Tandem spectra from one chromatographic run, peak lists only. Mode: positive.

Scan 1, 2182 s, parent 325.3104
moz=258.1576 i=100; moz=137.1653 i=52; moz=265.3121 i=38; moz=205.1804 i=18; moz=112.0358 i=18; moz=241.1717 i=15; moz=248.0691 i=14; moz=142.9839 i=13; moz=202.0811 i=13; moz=223.1597 i=13; moz=228.1518 i=12; moz=240.2999 i=12; moz=250.7154 i=11; moz=181.1259 i=11

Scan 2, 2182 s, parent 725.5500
moz=629.5200 i=100; moz=631.5279 i=43; moz=542.4903 i=26; moz=666.4951 i=11; moz=595.3315 i=8; moz=517.3907 i=8; moz=124.1120 i=8; moz=164.9153 i=7; moz=120.9670 i=7; moz=390.3406 i=7; moz=587.6012 i=7; moz=644.3934 i=6; moz=291.7834 i=5; moz=477.8762 i=5; moz=344.9415 i=5

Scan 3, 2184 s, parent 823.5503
moz=805.8953 i=100; moz=763.8282 i=75; moz=765.7283 i=57; moz=764.7944 i=43; moz=760.7310 i=36; moz=779.6687 i=34; moz=638.9060 i=33; moz=766.8551 i=33; moz=738.7108 i=29; moz=287.2330 i=28; moz=787.7808 i=27; moz=749.9454 i=24; moz=711.8433 i=23; moz=682.7583 i=22; moz=587.8365 i=22; moz=707.6599 i=22; moz=536.4170 i=21; moz=661.8092 i=19; moz=739.3760 i=19; moz=788.8981 i=19; moz=808.3331 i=18; moz=789.6863 i=17

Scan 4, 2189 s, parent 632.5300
moz=519.6328 i=100; moz=520.6064 i=63; moz=518.6602 i=29; moz=433.5237 i=13; moz=545.6905 i=12; moz=432.5220 i=10; moz=546.6943 i=9; moz=364.4445 i=4; moz=616.7091 i=4; moz=559.7217 i=4; moz=544.7238 i=3; moz=365.4329 i=3; moz=517.5939 i=3; moz=502.7366 i=3; moz=521.4863 i=2; moz=488.6567 i=2; moz=575.7553 i=2; moz=617.7483 i=2; moz=366.4279 i=2

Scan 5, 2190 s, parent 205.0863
moz=149.1549 i=100; moz=135.1247 i=42; moz=149.8317 i=26; moz=147.0200 i=19; moz=145.1800 i=13; moz=155.0273 i=3; moz=161.1653 i=2

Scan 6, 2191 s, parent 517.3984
moz=461.5210 i=100; moz=499.5971 i=38; moz=430.6938 i=17; moz=388.4769 i=14; moz=444.5303 i=12; moz=365.1613 i=9; moz=500.5505 i=7; moz=488.5530 i=7; moz=445.5379 i=6; moz=502.5671 i=6; moz=443.5437 i=5; moz=484.7126 i=3; moz=395.4866 i=3; moz=462.4477 i=3; moz=498.5851 i=3; moz=481.7260 i=2; moz=471.6707 i=2; moz=389.4286 i=2

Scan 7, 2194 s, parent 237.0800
moz=195.0360 i=100; moz=116.9680 i=52; moz=237.0831 i=13; moz=134.9785 i=8; moz=152.9891 i=2

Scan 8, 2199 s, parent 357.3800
moz=184.2060 i=100; moz=212.2372 i=80; moz=284.3315 i=48; moz=338.3423 i=35; moz=156.1747 i=34; moz=338.3749 i=27; moz=339.3458 i=24; moz=240.2687 i=23; moz=285.3354 i=20; moz=213.2404 i=17

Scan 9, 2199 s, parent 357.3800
moz=313.3100 i=100; moz=231.2945 i=95; moz=302.2502 i=55; moz=199.2270 i=33; moz=271.7643 i=30; moz=257.2059 i=29; moz=270.2945 i=28; moz=261.3154 i=25; moz=326.7414 i=23; moz=259.3023 i=21; moz=287.3086 i=18; moz=243.7318 i=18

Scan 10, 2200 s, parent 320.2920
moz=303.2946 i=100; moz=123.1606 i=72; moz=179.1919 i=67; moz=265.0788 i=55; moz=95.1268 i=55; moz=165.1520 i=51; moz=283.1528 i=44; moz=273.3421 i=41; moz=221.0667 i=37; moz=135.0906 i=37; moz=180.1244 i=33; moz=197.8795 i=32; moz=154.1460 i=32; moz=234.2813 i=30; moz=124.1668 i=30; moz=197.2496 i=30; moz=245.3062 i=26; moz=223.2546 i=26; moz=152.9812 i=25; moz=149.8087 i=24; moz=290.2684 i=24; moz=159.2093 i=24

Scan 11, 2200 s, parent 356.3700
moz=339.3904 i=100; moz=301.1866 i=26; moz=314.3148 i=15; moz=302.1971 i=11; moz=113.0989 i=11; moz=269.2516 i=10; moz=213.1271 i=9; moz=283.2502 i=9; moz=216.2055 i=9; moz=177.0480 i=9; moz=227.2130 i=8; moz=268.3299 i=8; moz=297.3576 i=7; moz=158.1701 i=6; moz=340.3803 i=5

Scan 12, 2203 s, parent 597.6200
moz=579.5627 i=100; moz=505.4791 i=40; moz=489.4762 i=33; moz=487.4768 i=20; moz=341.2859 i=11; moz=580.6342 i=11; moz=475.4772 i=10; moz=251.1740 i=9; moz=383.3992 i=9; moz=541.4771 i=4; moz=539.5654 i=3; moz=215.1442 i=3; moz=301.2285 i=3; moz=249.1173 i=3; moz=365.3940 i=2; moz=537.5120 i=2; moz=486.8049 i=2

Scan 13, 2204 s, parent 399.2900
moz=299.2412 i=100; moz=381.4402 i=83; moz=380.4700 i=37; moz=255.2130 i=20; moz=199.1140 i=13; moz=273.2650 i=11; moz=343.2113 i=11; moz=324.3971 i=9; moz=382.3435 i=8; moz=353.4034 i=6; moz=229.2554 i=3; moz=367.4406 i=3; moz=129.1552 i=3; moz=225.1241 i=3; moz=243.2588 i=3; moz=203.2547 i=3; moz=336.4023 i=3; moz=137.1795 i=2; moz=362.7846 i=2

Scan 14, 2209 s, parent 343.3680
moz=232.1691 i=100; moz=313.3005 i=77; moz=260.2096 i=16; moz=145.8889 i=13; moz=251.7373 i=11; moz=326.3475 i=10; moz=338.2957 i=10; moz=244.0505 i=9; moz=290.8280 i=9; moz=292.1107 i=8; moz=312.9467 i=8

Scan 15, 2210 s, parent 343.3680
moz=327.2831 i=100; moz=326.3747 i=70; moz=232.2892 i=11; moz=299.3726 i=10; moz=259.3139 i=9; moz=244.1520 i=7; moz=233.2227 i=6; moz=201.1913 i=6; moz=287.3204 i=6; moz=281.2681 i=5; moz=296.2995 i=5; moz=328.1006 i=5; moz=125.1330 i=4; moz=312.3350 i=4; moz=177.1428 i=4; moz=150.1488 i=3; moz=304.1341 i=3; moz=269.3167 i=3; moz=235.1840 i=3; moz=314.2446 i=3; moz=271.1196 i=3; moz=267.3042 i=3

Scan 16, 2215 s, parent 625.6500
moz=565.6185 i=100; moz=607.7327 i=94; moz=569.5281 i=40; moz=608.5417 i=30; moz=567.6689 i=28; moz=551.7583 i=25; moz=493.5994 i=24; moz=568.7437 i=19; moz=580.8357 i=17; moz=419.3678 i=13; moz=325.3073 i=9; moz=221.2288 i=9; moz=616.3702 i=8; moz=540.5421 i=8; moz=562.6393 i=8; moz=579.8854 i=8; moz=223.0846 i=8; moz=533.6294 i=8; moz=589.4177 i=7; moz=370.3106 i=7; moz=520.5637 i=7; moz=552.6277 i=6

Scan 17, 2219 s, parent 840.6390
moz=227.2864 i=100; moz=227.9615 i=12; moz=359.3863 i=5; moz=823.8640 i=5; moz=271.3386 i=4

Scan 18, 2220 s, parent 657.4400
moz=639.7012 i=100; moz=537.6814 i=50; moz=599.6534 i=44; moz=625.6610 i=35; moz=640.6202 i=31; moz=572.0076 i=24; moz=559.7061 i=22; moz=387.3305 i=21; moz=598.7641 i=21; moz=612.7327 i=21; moz=621.6379 i=20; moz=601.7547 i=20; moz=638.6464 i=16; moz=597.7435 i=16; moz=467.3279 i=14; moz=584.6375 i=14; moz=555.6851 i=14; moz=545.6131 i=13; moz=569.4575 i=10; moz=572.8098 i=10; moz=613.5388 i=9; moz=536.5314 i=9

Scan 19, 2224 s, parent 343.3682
moz=312.2975 i=100; moz=299.3132 i=26; moz=105.0339 i=8; moz=217.1589 i=6; moz=325.3243 i=5; moz=313.3268 i=5; moz=308.2857 i=5; moz=240.2346 i=5; moz=123.1170 i=4; moz=259.2057 i=4; moz=255.2879 i=4; moz=287.0707 i=4; moz=118.8384 i=4; moz=106.9092 i=4; moz=185.7989 i=3; moz=145.9330 i=3

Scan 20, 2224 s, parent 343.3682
moz=325.3617 i=100; moz=217.2616 i=21; moz=269.0795 i=21; moz=243.2939 i=20; moz=313.2904 i=20; moz=326.3034 i=17; moz=232.2503 i=11; moz=255.2208 i=8; moz=231.2943 i=8; moz=282.7549 i=7; moz=307.3784 i=6; moz=131.0779 i=5; moz=284.2357 i=4; moz=300.2278 i=4; moz=213.2554 i=3; moz=225.2097 i=3; moz=167.1726 i=3; moz=181.2287 i=3; moz=269.7183 i=3; moz=255.9764 i=2; moz=218.0584 i=2

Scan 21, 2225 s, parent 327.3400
moz=309.3614 i=100; moz=251.2199 i=10; moz=243.2852 i=7; moz=257.2556 i=4; moz=299.2554 i=4; moz=175.1854 i=4; moz=221.2458 i=3; moz=261.2690 i=3; moz=311.2086 i=3; moz=271.3150 i=3; moz=269.2304 i=2; moz=205.2447 i=2; moz=114.9000 i=2

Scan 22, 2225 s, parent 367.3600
moz=123.1627 i=100; moz=111.1219 i=89; moz=311.3391 i=82; moz=125.1369 i=42; moz=157.2073 i=39; moz=348.4175 i=20; moz=254.7320 i=17; moz=310.3100 i=15; moz=121.0112 i=15; moz=332.3292 i=14

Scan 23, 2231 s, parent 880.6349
moz=227.2760 i=100; moz=283.3178 i=12; moz=863.7755 i=10; moz=862.7203 i=4

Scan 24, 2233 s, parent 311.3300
moz=213.7764 i=100; moz=205.1721 i=48; moz=139.0823 i=46; moz=253.2161 i=40; moz=181.1717 i=38; moz=282.7082 i=31; moz=109.1426 i=22; moz=291.7764 i=20; moz=224.2695 i=15; moz=207.0900 i=14

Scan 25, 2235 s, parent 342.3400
moz=342.3369 i=100; moz=311.2946 i=18; moz=298.3105 i=5; moz=312.3263 i=1; moz=324.3264 i=1; moz=324.3614 i=1; moz=90.0551 i=1; moz=284.3312 i=1

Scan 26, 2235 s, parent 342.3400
moz=128.1256 i=100; moz=280.3322 i=90; moz=281.3218 i=82; moz=171.1950 i=66; moz=242.2704 i=65; moz=271.8305 i=60; moz=244.7511 i=54; moz=333.9229 i=54; moz=258.2838 i=54; moz=167.2179 i=50; moz=137.1598 i=47

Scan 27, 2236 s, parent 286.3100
moz=286.3104 i=100; moz=268.2998 i=4

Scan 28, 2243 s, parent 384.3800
moz=324.3831 i=100; moz=322.6607 i=24; moz=357.2351 i=18; moz=353.7742 i=17; moz=321.3824 i=17; moz=163.2056 i=15; moz=154.1968 i=12; moz=111.1374 i=12; moz=155.0941 i=11; moz=287.2618 i=10; moz=128.1484 i=9

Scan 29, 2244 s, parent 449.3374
moz=432.4619 i=100; moz=123.1584 i=97; moz=421.5123 i=62; moz=420.4269 i=53; moz=403.6566 i=52; moz=305.3393 i=29; moz=433.4305 i=29; moz=137.1363 i=28; moz=181.2339 i=25; moz=327.3937 i=23; moz=237.2914 i=19

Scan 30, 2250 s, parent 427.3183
moz=371.3992 i=100; moz=327.3218 i=63; moz=269.2993 i=33; moz=315.3175 i=14; moz=211.2334 i=12; moz=301.2971 i=10; moz=399.2957 i=7; moz=328.1404 i=7; moz=129.1196 i=6; moz=185.1813 i=6; moz=370.4437 i=5; moz=366.7756 i=4; moz=329.3957 i=4; moz=297.3077 i=4; moz=383.4381 i=4; moz=241.2511 i=4; moz=189.2064 i=3; moz=231.2605 i=3; moz=111.0490 i=3; moz=123.0384 i=3; moz=355.4337 i=3; moz=407.8970 i=2

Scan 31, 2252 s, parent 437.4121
moz=138.0820 i=100; moz=419.5157 i=59; moz=153.1192 i=25; moz=392.4125 i=20; moz=381.4009 i=10; moz=121.1287 i=10; moz=405.4515 i=5; moz=153.9059 i=5; moz=123.1254 i=3; moz=361.4444 i=2; moz=408.6762 i=2; moz=396.3979 i=2

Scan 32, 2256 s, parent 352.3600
moz=268.3376 i=100; moz=240.2701 i=90; moz=170.1465 i=38; moz=111.1092 i=37; moz=83.0969 i=34; moz=324.2994 i=25; moz=292.3650 i=19; moz=139.1447 i=16; moz=165.1337 i=14; moz=113.1465 i=11; moz=266.7001 i=11; moz=199.1686 i=9; moz=269.2500 i=9; moz=183.0592 i=9; moz=112.1498 i=9; moz=221.2111 i=8; moz=311.3389 i=8; moz=241.0645 i=7; moz=213.2094 i=7

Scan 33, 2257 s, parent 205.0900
moz=149.0575 i=100; moz=187.1959 i=55; moz=135.1604 i=16; moz=147.1619 i=16; moz=149.8512 i=11; moz=161.1198 i=9; moz=203.1712 i=7; moz=135.8514 i=6; moz=202.1487 i=2; moz=164.8747 i=2; moz=119.1131 i=2

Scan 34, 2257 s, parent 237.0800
moz=195.0362 i=100; moz=116.9681 i=51; moz=237.0834 i=14; moz=134.9787 i=7; moz=152.9892 i=2

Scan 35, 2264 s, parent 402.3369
moz=136.1273 i=100; moz=384.4394 i=14; moz=118.1145 i=11; moz=383.4241 i=4; moz=385.3750 i=4; moz=283.3409 i=2

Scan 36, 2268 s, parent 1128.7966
moz=255.2656 i=100; moz=1112.0068 i=26; moz=227.2140 i=15; moz=387.3806 i=6; moz=299.3417 i=3; moz=1111.1445 i=3; moz=885.8121 i=3; moz=1043.8999 i=2; moz=271.3185 i=2; moz=647.5885 i=2

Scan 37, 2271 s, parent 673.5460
moz=613.7261 i=100; moz=561.6490 i=97; moz=655.8144 i=25; moz=364.4192 i=25; moz=614.7109 i=24; moz=601.5968 i=22; moz=599.7327 i=16; moz=518.6169 i=15; moz=639.6770 i=15; moz=534.7708 i=14; moz=617.5615 i=14; moz=557.7554 i=13; moz=572.3011 i=12; moz=654.8269 i=11; moz=501.6584 i=10; moz=477.5569 i=10; moz=656.7404 i=9; moz=533.8523 i=8; moz=628.7233 i=7; moz=560.7863 i=7; moz=615.7016 i=6; moz=572.9719 i=6

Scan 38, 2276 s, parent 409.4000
moz=123.0998 i=100; moz=111.1528 i=58; moz=179.2046 i=51; moz=207.2323 i=46; moz=392.4103 i=45; moz=191.2356 i=29; moz=293.3368 i=22; moz=223.2517 i=20; moz=247.2996 i=17; moz=163.1747 i=17; moz=127.1104 i=16; moz=381.6636 i=16; moz=297.3480 i=15

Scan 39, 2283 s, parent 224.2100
moz=167.1887 i=100; moz=206.2350 i=26; moz=141.1676 i=16; moz=168.1043 i=7; moz=179.2307 i=5; moz=129.0269 i=3; moz=154.1049 i=3; moz=183.0455 i=2

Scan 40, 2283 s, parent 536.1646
moz=299.0616 i=100; moz=281.0510 i=52; moz=149.0449 i=46; moz=415.0364 i=42; moz=344.9760 i=21; moz=167.0554 i=17; moz=359.0281 i=15; moz=221.0844 i=10; moz=223.0635 i=9; moz=239.0948 i=7; moz=341.0178 i=6; moz=123.1166 i=4; moz=475.4584 i=4; moz=140.1434 i=3; moz=355.0690 i=3; moz=225.0429 i=3; moz=507.4543 i=3; moz=503.1074 i=2; moz=326.9652 i=2; moz=117.0698 i=2

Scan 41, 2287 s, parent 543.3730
moz=525.6270 i=100; moz=487.4476 i=77; moz=498.5093 i=45; moz=524.6106 i=42; moz=483.3169 i=24; moz=526.5734 i=22; moz=485.4952 i=22; moz=497.5830 i=18; moz=337.3472 i=13; moz=486.5610 i=12; moz=508.5653 i=12; moz=507.6914 i=11; moz=499.4515 i=6; moz=511.5042 i=6; moz=431.4858 i=5; moz=479.6556 i=5; moz=341.4109 i=5; moz=507.0011 i=4; moz=500.5659 i=4; moz=445.6917 i=4; moz=402.3682 i=4; moz=534.4650 i=4

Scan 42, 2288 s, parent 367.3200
moz=111.1519 i=100; moz=137.1688 i=87; moz=125.0815 i=60; moz=293.2328 i=59; moz=350.4298 i=57; moz=151.1897 i=57; moz=309.3493 i=55; moz=109.0775 i=53; moz=307.3573 i=45; moz=153.1717 i=39

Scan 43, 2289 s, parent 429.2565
moz=373.3289 i=100; moz=341.1195 i=12; moz=319.0807 i=5; moz=382.4135 i=5; moz=374.2465 i=4; moz=317.3535 i=4; moz=303.3184 i=3; moz=369.1277 i=3

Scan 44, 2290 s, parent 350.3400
moz=112.1339 i=100; moz=252.2697 i=27; moz=294.3492 i=25; moz=224.1314 i=20; moz=210.1936 i=12; moz=333.3822 i=11; moz=290.2716 i=9; moz=293.3625 i=7; moz=331.6981 i=7; moz=124.1666 i=4; moz=168.1131 i=4; moz=180.1928 i=4; moz=164.1414 i=4; moz=154.2017 i=4; moz=309.2253 i=3; moz=109.1140 i=3; moz=239.2435 i=3; moz=265.2051 i=3; moz=177.1858 i=3; moz=179.1902 i=3; moz=322.3209 i=3; moz=212.2415 i=3

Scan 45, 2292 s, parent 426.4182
moz=370.4334 i=100; moz=144.1422 i=34; moz=407.9256 i=21; moz=369.4183 i=20; moz=398.6856 i=13; moz=284.1474 i=11; moz=155.1393 i=10; moz=363.6791 i=9; moz=379.4262 i=8; moz=342.3608 i=8; moz=137.1766 i=7; moz=418.0381 i=7; moz=258.2906 i=6; moz=382.4428 i=6

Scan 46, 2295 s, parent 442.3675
moz=369.2708 i=100; moz=313.3085 i=25; moz=425.4822 i=19; moz=330.3360 i=10; moz=329.3785 i=8; moz=131.0926 i=5; moz=357.3931 i=4; moz=407.4984 i=4; moz=379.4604 i=4; moz=367.8662 i=4; moz=410.4901 i=3; moz=386.4142 i=2; moz=423.7524 i=2; moz=370.2970 i=2

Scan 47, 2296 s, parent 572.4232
moz=514.5388 i=100; moz=554.7133 i=53; moz=555.5641 i=20; moz=553.8019 i=15; moz=515.4843 i=8; moz=536.6959 i=7; moz=563.6016 i=6; moz=509.4959 i=5; moz=311.2987 i=5; moz=516.4881 i=5; moz=513.7991 i=4; moz=537.6920 i=4; moz=487.4300 i=4; moz=526.8011 i=3; moz=527.5394 i=3; moz=512.6783 i=3; moz=535.6807 i=2; moz=498.6915 i=2; moz=511.7186 i=2; moz=528.6745 i=2

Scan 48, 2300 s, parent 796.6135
moz=227.2455 i=100; moz=227.8574 i=10; moz=359.3572 i=4; moz=779.8722 i=3; moz=271.3011 i=3

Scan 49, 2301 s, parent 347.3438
moz=135.1568 i=100; moz=163.2111 i=35; moz=175.1952 i=34; moz=330.3979 i=22; moz=219.2627 i=20; moz=107.1326 i=18; moz=151.1326 i=14; moz=191.2452 i=12; moz=163.9754 i=6

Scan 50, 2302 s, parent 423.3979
moz=367.3986 i=100; moz=405.4907 i=39; moz=387.4765 i=6; moz=363.3516 i=5; moz=391.4335 i=5; moz=137.1499 i=4; moz=109.0529 i=4; moz=406.4344 i=3; moz=368.3954 i=3; moz=123.1629 i=3; moz=151.1833 i=3; moz=337.3868 i=3; moz=111.0935 i=2; moz=165.1917 i=2

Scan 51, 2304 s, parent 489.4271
moz=472.5111 i=100; moz=433.4819 i=80; moz=470.7603 i=52; moz=481.1017 i=33; moz=123.1609 i=30; moz=429.6983 i=24; moz=453.5378 i=24; moz=454.5476 i=21; moz=363.4433 i=20; moz=447.6807 i=19; moz=430.9070 i=18; moz=401.3685 i=18; moz=335.3884 i=18; moz=419.4922 i=17; moz=429.0095 i=17; moz=413.3259 i=13; moz=375.7251 i=13; moz=457.5367 i=13; moz=403.7836 i=12; moz=372.7849 i=11; moz=473.5798 i=10; moz=386.4680 i=10

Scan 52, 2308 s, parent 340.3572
moz=285.1831 i=100; moz=294.3137 i=85; moz=249.2681 i=59; moz=281.2987 i=59; moz=136.9917 i=58; moz=297.3095 i=54; moz=313.3419 i=53; moz=264.8264 i=51; moz=295.3189 i=42; moz=310.9243 i=41; moz=172.1056 i=41; moz=137.8540 i=40; moz=286.3359 i=38; moz=309.8737 i=34; moz=328.1906 i=33

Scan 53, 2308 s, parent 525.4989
moz=525.5051 i=100; moz=255.1202 i=62; moz=469.2866 i=31; moz=296.3304 i=26; moz=197.1169 i=14; moz=268.3000 i=14; moz=123.1165 i=13; moz=469.1212 i=11; moz=297.2029 i=11; moz=183.0608 i=10; moz=239.1626 i=10; moz=449.0127 i=8; moz=268.2283 i=8; moz=156.1375 i=8; moz=140.1104 i=8; moz=242.2677 i=7; moz=123.0798 i=7; moz=217.9043 i=7; moz=92.9933 i=7; moz=322.8463 i=7; moz=117.0685 i=7; moz=137.1313 i=7

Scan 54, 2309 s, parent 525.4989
moz=507.5798 i=100; moz=469.4673 i=27; moz=465.5166 i=23; moz=467.5671 i=20; moz=255.1586 i=16; moz=506.8535 i=16; moz=493.5753 i=14; moz=437.5062 i=8; moz=479.6788 i=8; moz=489.6877 i=6; moz=496.9508 i=6; moz=482.5372 i=6; moz=466.4991 i=6; moz=462.6947 i=5; moz=468.5175 i=5; moz=483.5721 i=5; moz=425.6570 i=5; moz=453.8174 i=5; moz=509.5200 i=5; moz=395.4856 i=5; moz=440.3199 i=4; moz=441.3900 i=4

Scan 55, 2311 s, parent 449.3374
moz=393.3967 i=100; moz=255.2544 i=59; moz=391.4457 i=47; moz=432.4689 i=44; moz=123.1255 i=39; moz=193.1571 i=36; moz=239.2799 i=21; moz=417.6538 i=21; moz=205.2320 i=20; moz=347.3878 i=19; moz=433.4804 i=15; moz=137.1407 i=15; moz=379.4547 i=14; moz=404.6648 i=14; moz=281.2979 i=13

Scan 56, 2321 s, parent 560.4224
moz=473.4954 i=100; moz=515.5530 i=76; moz=542.6207 i=55; moz=541.7259 i=30; moz=543.5314 i=17; moz=504.5835 i=15; moz=502.6030 i=15; moz=516.5696 i=13; moz=499.7478 i=11; moz=503.7996 i=11; moz=497.6043 i=6; moz=417.4994 i=6; moz=523.7667 i=6; moz=501.4827 i=6; moz=463.9993 i=5; moz=476.2962 i=5; moz=525.4866 i=5; moz=441.5233 i=5; moz=498.5746 i=4; moz=527.7782 i=4; moz=545.4270 i=4; moz=524.6181 i=4

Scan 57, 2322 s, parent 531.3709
moz=473.4093 i=100; moz=514.5422 i=21; moz=513.6979 i=14; moz=474.5068 i=7; moz=515.4694 i=7; moz=476.2567 i=5; moz=475.4794 i=5; moz=471.8113 i=4; moz=374.3680 i=4; moz=469.5182 i=3; moz=487.4944 i=3; moz=486.3655 i=3; moz=417.4056 i=2; moz=500.5591 i=2

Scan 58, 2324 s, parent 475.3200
moz=363.1989 i=100; moz=362.1958 i=67; moz=419.2622 i=50; moz=361.1843 i=13; moz=418.2574 i=10; moz=305.1258 i=6; moz=391.7312 i=5; moz=354.8610 i=5; moz=366.9919 i=5; moz=396.8823 i=5; moz=106.9114 i=5; moz=350.2969 i=4; moz=109.0625 i=4; moz=96.9608 i=4

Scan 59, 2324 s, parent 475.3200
moz=418.3808 i=100; moz=419.3742 i=87; moz=417.3735 i=16; moz=362.2904 i=9; moz=363.3242 i=6; moz=361.2845 i=3; moz=457.4702 i=2

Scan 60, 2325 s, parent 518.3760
moz=362.1960 i=100; moz=418.2587 i=59; moz=361.1928 i=49; moz=417.2544 i=14; moz=474.3211 i=12; moz=305.1310 i=7; moz=306.1326 i=6; moz=182.1535 i=5; moz=199.1810 i=2

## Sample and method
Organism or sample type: Homo sapiens
Mass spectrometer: LTQ Orbitrap Velos
Preparation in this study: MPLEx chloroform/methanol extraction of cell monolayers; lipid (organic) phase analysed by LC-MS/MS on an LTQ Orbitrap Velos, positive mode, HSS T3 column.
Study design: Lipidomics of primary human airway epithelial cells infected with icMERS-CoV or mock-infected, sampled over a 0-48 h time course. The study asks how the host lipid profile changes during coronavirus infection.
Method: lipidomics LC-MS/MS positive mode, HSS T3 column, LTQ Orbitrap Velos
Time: 48 h
Material: primary human airway epithelial cells
Treatment: mock infection
Data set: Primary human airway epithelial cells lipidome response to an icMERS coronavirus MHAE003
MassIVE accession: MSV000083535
